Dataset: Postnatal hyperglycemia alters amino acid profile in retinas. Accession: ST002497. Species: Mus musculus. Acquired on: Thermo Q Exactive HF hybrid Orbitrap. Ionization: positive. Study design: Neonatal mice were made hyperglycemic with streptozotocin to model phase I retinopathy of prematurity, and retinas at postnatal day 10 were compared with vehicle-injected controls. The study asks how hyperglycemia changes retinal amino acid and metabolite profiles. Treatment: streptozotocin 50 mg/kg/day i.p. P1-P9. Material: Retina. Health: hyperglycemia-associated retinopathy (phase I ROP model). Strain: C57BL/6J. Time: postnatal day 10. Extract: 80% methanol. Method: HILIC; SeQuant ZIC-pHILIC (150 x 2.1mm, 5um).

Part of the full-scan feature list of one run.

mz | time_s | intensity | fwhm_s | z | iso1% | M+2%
146.5871 | 687 | 1.6e5 | 15 | - | - | -
186.9361 | 687 | 1.3e5 | 24 | - | - | -
171.1166 | 687 | 1.0e5 | 13 | - | - | -
171.0357 | 687 | 9.4e4 | 18 | - | - | -
85.0420 | 687 | 8.6e4 | 21 | - | - | -
187.0380 | 687 | 8.5e4 | 17 | - | - | -
129.6416 | 687 | 7.9e4 | 13 | - | - | -
129.9688 | 688 | 3.8e5 | 13 | - | - | -
130.1304 | 688 | 3.6e5 | 13 | - | - | -
126.0737 | 688 | 1.7e5 | 11 | - | - | -
147.5676 | 688 | 1.5e5 | 13 | - | - | -
85.0524 | 688 | 9.2e4 | 11 | - | - | -
84.0309 | 690 | 4.5e5 | 21 | - | - | -
191.0659 | 690 | 2.6e5 | 15 | - | - | -
129.9701 | 690 | 1.3e5 | 8 | - | - | -
309.1288 | 690 | 8.6e4 | 16 | - | - | -
222.8039 | 691 | 2.3e5 | 14 | - | - | -
216.0629 | 691 | 1.9e5 | 17 | - | - | -
358.1638 | 691 | 1.4e5 | 24 | - | - | -
413.0893 | 693 | 3.8e5 | 16 | - | - | -
169.0581 | 693 | 3.7e5 | 16 | - | - | -
84.0591 | 693 | 3.3e5 | 12 | - | - | -
434.1437 | 693 | 2.8e5 | 9 | - | - | -
384.1146 | 693 | 2.5e5 | 17 | - | - | -
258.0749 | 693 | 1.7e5 | 10 | - | - | -
648.1185 | 693 | 1.5e5 | 10 | - | - | -
523.1045 | 694 | 4.3e5 | 12 | - | - | -
361.1827 | 694 | 2.4e5 | 12 | - | - | -
136.0629 | 694 | 9.8e4 | 9 | - | - | -
338.3414 | 694 | 7.9e4 | 13 | - | - | -
270.0638 | 696 | 1.9e5 | 23 | - | - | -
88.0398 | 696 | 1.9e5 | 7 | - | - | -
398.0892 | 696 | 1.2e5 | 10 | - | - | -
132.1044 | 697 | 3.8e5 | 10 | - | - | -
85.0290 | 697 | 1.8e5 | 27 | - | - | -
149.0574 | 699 | 4.0e5 | 14 | - | - | -
131.0339 | 699 | 1.7e5 | 11 | - | - | -
184.1068 | 699 | 1.5e5 | 17 | - | - | -
155.0426 | 699 | 1.2e5 | 9 | - | - | -
168.0324 | 699 | 9.7e4 | 14 | - | - | -
133.8412 | 699 | 7.5e4 | 26 | - | - | -
130.0977 | 699 | 6.8e4 | 7 | - | - | -
330.1420 | 699 | 6.6e4 | 7 | - | - | -
315.1424 | 700 | 2.6e5 | 17 | - | - | -
87.0581 | 700 | 2.4e5 | 18 | - | - | -
434.1025 | 700 | 1.9e5 | 9 | - | - | -
89.0555 | 700 | 1.4e5 | 11 | - | - | -
288.1186 | 700 | 1.2e5 | 9 | - | - | -
226.1932 | 700 | 1.1e5 | 29 | - | - | -
157.0605 | 700 | 9.4e4 | 15 | - | - | -
239.1387 | 700 | 9.3e4 | 11 | - | - | -
491.1569 | 700 | 7.1e4 | 26 | - | - | -
471.1406 | 702 | 3.7e5 | 8 | - | - | -
331.0694 | 702 | 2.9e5 | 18 | - | - | -
87.0559 | 702 | 2.2e5 | 14 | - | - | -
331.1262 | 702 | 1.6e5 | 12 | - | - | -
229.0850 | 702 | 1.5e5 | 12 | - | - | -
461.6213 | 702 | 1.3e5 | 43 | - | - | -
183.7711 | 702 | 1.3e5 | 11 | - | - | -
456.0840 | 702 | 1.1e5 | 11 | - | - | -
78.2671 | 702 | 8.9e4 | 42 | - | - | -
263.0498 | 703 | 2.5e5 | 30 | - | - | -
391.1374 | 703 | 1.9e5 | 11 | - | - | -
359.1687 | 703 | 1.1e5 | 16 | - | - | -
150.0668 | 703 | 1.0e5 | 11 | - | - | -
84.0644 | 703 | 9.1e4 | 36 | - | - | -
69.8128 | 703 | 8.6e4 | 19 | - | - | -
86.0755 | 705 | 3.8e5 | 6 | - | - | -
183.8924 | 705 | 3.5e5 | 15 | - | - | -
156.0419 | 705 | 3.1e5 | 16 | - | - | -
140.0106 | 705 | 2.7e5 | 27 | - | - | -
367.0129 | 705 | 2.5e5 | 14 | - | - | -
381.1031 | 705 | 2.0e5 | 12 | - | - | -
184.0406 | 705 | 1.9e5 | 19 | - | - | -
514.1360 | 705 | 1.8e5 | 11 | - | - | -
127.0866 | 705 | 1.6e5 | 18 | - | - | -
492.1539 | 705 | 1.3e5 | 11 | - | - | -
353.4287 | 705 | 1.3e5 | 19 | - | - | -
184.1297 | 705 | 1.3e5 | 14 | - | - | -
183.8985 | 705 | 1.1e5 | 21 | - | - | -
183.8476 | 705 | 1.0e5 | 20 | - | - | -
100.5309 | 705 | 5.5e4 | 13 | - | - | -
87.0739 | 705 | 5.4e4 | 8 | - | - | -
82.0658 | 706 | 4.4e5 | 16 | - | - | -
339.1078 | 706 | 2.6e5 | 14 | - | - | -
183.3836 | 706 | 2.5e5 | 7 | - | - | -
184.7662 | 706 | 2.4e5 | 11 | - | - | -
892.2804 | 706 | 1.2e5 | 15 | - | - | -
184.2989 | 706 | 1.1e5 | 14 | - | - | -
207.0584 | 706 | 1.0e5 | 15 | - | - | -
157.0771 | 706 | 1.0e5 | 41 | - | - | -
103.7783 | 706 | 9.0e4 | 17 | - | - | -
461.6135 | 706 | 8.2e4 | 18 | - | - | -
287.1363 | 708 | 4.4e5 | 12 | - | - | -
166.0262 | 708 | 3.3e5 | 19 | - | - | -
183.3882 | 708 | 2.5e5 | 17 | - | - | -
353.1080 | 708 | 2.1e5 | 13 | - | - | -
184.7611 | 708 | 2.0e5 | 17 | - | - | -
183.9010 | 708 | 1.4e5 | 14 | - | - | -
162.1126 | 708 | 1.2e5 | 24 | - | - | -
860.5803 | 708 | 1.1e5 | 17 | - | - | -
104.1287 | 710 | 4.6e5 | 6 | - | - | -
86.0465 | 710 | 3.6e5 | 20 | - | - | -
249.0534 | 710 | 3.0e5 | 12 | - | - | -
120.1021 | 710 | 2.8e5 | 14 | - | - | -
118.0864 | 710 | 2.8e5 | 9 | - | - | -
367.2654 | 710 | 2.7e5 | 14 | - | - | -
79.0423 | 710 | 1.1e5 | 15 | - | - | -
643.9862 | 710 | 7.8e4 | 20 | - | - | -
736.3013 | 710 | 7.6e4 | 8 | - | - | -
71.0736 | 710 | 7.2e4 | 12 | - | - | -
345.1053 | 711 | 1.7e5 | 7 | - | - | -
132.1043 | 711 | 1.1e5 | 19 | - | - | -
904.7822 | 711 | 1.1e5 | 12 | - | - | -
339.1425 | 711 | 1.0e5 | 19 | - | - | -
105.0553 | 711 | 9.7e4 | 9 | - | - | -
69.0445 | 711 | 5.4e4 | 8 | - | - | -
315.1579 | 713 | 4.4e5 | 17 | 1 | 17 | -
102.1283 | 713 | 2.1e5 | 36 | - | - | -
183.3844 | 713 | 1.7e5 | 9 | - | - | -
351.1091 | 713 | 1.7e5 | 9 | - | - | -
100.5298 | 713 | 7.4e4 | 35 | - | - | -
395.1610 | 714 | 2.9e5 | 18 | - | - | -
263.0537 | 714 | 2.3e5 | 33 | - | - | -
134.0725 | 714 | 2.3e5 | 16 | - | - | -
297.5878 | 714 | 1.9e5 | 12 | - | - | -
339.0923 | 714 | 1.4e5 | 11 | - | - | -
285.1189 | 714 | 1.3e5 | 21 | - | - | -
104.0838 | 714 | 1.1e5 | 14 | - | - | -
222.0287 | 714 | 9.3e4 | 14 | - | - | -
104.0597 | 714 | 8.3e4 | 6 | - | - | -
353.0512 | 714 | 7.9e4 | 9 | - | - | -
876.1166 | 714 | 6.0e4 | 12 | - | - | -
153.0481 | 714 | 5.9e4 | 14 | - | - | -
410.1796 | 716 | 3.7e5 | 11 | - | - | -
81.0454 | 716 | 3.9e4 | 29 | - | - | -
76.0283 | 717 | 2.6e5 | 18 | - | - | -
163.0711 | 717 | 2.1e5 | 15 | - | - | -
98.0606 | 717 | 2.0e5 | 15 | - | - | -
210.0869 | 717 | 1.1e5 | 10 | - | - | -
230.1398 | 717 | 8.3e4 | 152 | - | - | -
436.0739 | 717 | 7.3e4 | 9 | - | - | -
178.0088 | 717 | 6.7e4 | 8 | - | - | -
317.1104 | 717 | 5.5e4 | 6 | - | - | -
74.0244 | 719 | 4.4e5 | 14 | - | - | -
116.0345 | 719 | 4.3e5 | 12 | - | - | -
301.1267 | 719 | 4.1e5 | 13 | - | - | -
264.0471 | 719 | 1.5e5 | 27 | - | - | -
259.0590 | 719 | 1.3e5 | 14 | - | - | -
157.0606 | 719 | 1.2e5 | 12 | - | - | -
114.0610 | 719 | 1.1e5 | 9 | - | - | -
421.1108 | 719 | 1.1e5 | 14 | - | - | -
356.0865 | 719 | 1.0e5 | 12 | - | - | -
152.0147 | 719 | 9.2e4 | 10 | - | - | -
162.0383 | 719 | 9.0e4 | 12 | - | - | -
153.0459 | 719 | 8.7e4 | 17 | - | - | -
135.0418 | 719 | 7.4e4 | 13 | - | - | -
227.0515 | 719 | 6.0e4 | 9 | - | - | -
595.7225 | 719 | 5.7e4 | 12 | - | - | -
449.1891 | 719 | 5.7e4 | 12 | - | - | -
405.1981 | 719 | 5.0e4 | 10 | - | - | -
181.1088 | 719 | 4.6e4 | 10 | - | - | -
146.9802 | 720 | 4.2e5 | 12 | - | - | -
306.0580 | 720 | 2.9e5 | 12 | - | - | -
310.1129 | 720 | 2.8e5 | 13 | - | - | -
364.0633 | 720 | 1.5e5 | 12 | - | - | -
172.0715 | 720 | 1.2e5 | 16 | - | - | -
288.1187 | 720 | 1.0e5 | 16 | - | - | -
340.0278 | 720 | 8.4e4 | 10 | - | - | -
201.0537 | 720 | 7.1e4 | 10 | - | - | -
301.1866 | 720 | 7.0e4 | 9 | - | - | -
132.0657 | 720 | 6.8e4 | 18 | - | - | -
267.0819 | 720 | 6.1e4 | 6 | - | - | -
129.0660 | 720 | 5.8e4 | 21 | - | - | -
323.1446 | 720 | 5.7e4 | 13 | - | - | -
195.0026 | 722 | 2.4e5 | 12 | - | - | -
248.0526 | 722 | 2.2e5 | 10 | - | - | -
271.1033 | 722 | 1.9e5 | 13 | - | - | -
248.1125 | 722 | 1.5e5 | 14 | - | - | -
253.0081 | 722 | 1.4e5 | 11 | - | - | -
134.0160 | 722 | 1.4e5 | 20 | - | - | -
228.1106 | 722 | 8.9e4 | 15 | - | - | -
330.0725 | 722 | 7.8e4 | 9 | - | - | -
77.0370 | 722 | 7.0e4 | 14 | - | - | -
101.0351 | 722 | 6.8e4 | 11 | - | - | -
74.0608 | 722 | 5.8e4 | 160 | - | - | -
239.0692 | 722 | 5.7e4 | 7 | - | - | -
446.0820 | 722 | 5.2e4 | 10 | - | - | -
187.1261 | 722 | 4.9e4 | 139 | - | - | -
116.0111 | 722 | 4.9e4 | 13 | - | - | -
414.0919 | 722 | 4.7e4 | 12 | - | - | -
143.0485 | 722 | 4.3e4 | 31 | - | - | -
79.0437 | 723 | 2.8e5 | 13 | - | - | -
431.1189 | 723 | 2.0e5 | 10 | - | - | -
450.0186 | 723 | 9.4e4 | 15 | - | - | -
278.0630 | 723 | 9.1e4 | 11 | - | - | -
231.0262 | 723 | 8.5e4 | 13 | - | - | -
328.1246 | 723 | 8.3e4 | 15 | - | - | -
157.0737 | 723 | 8.2e4 | 22 | - | - | -
132.1045 | 723 | 7.7e4 | 28 | - | - | -
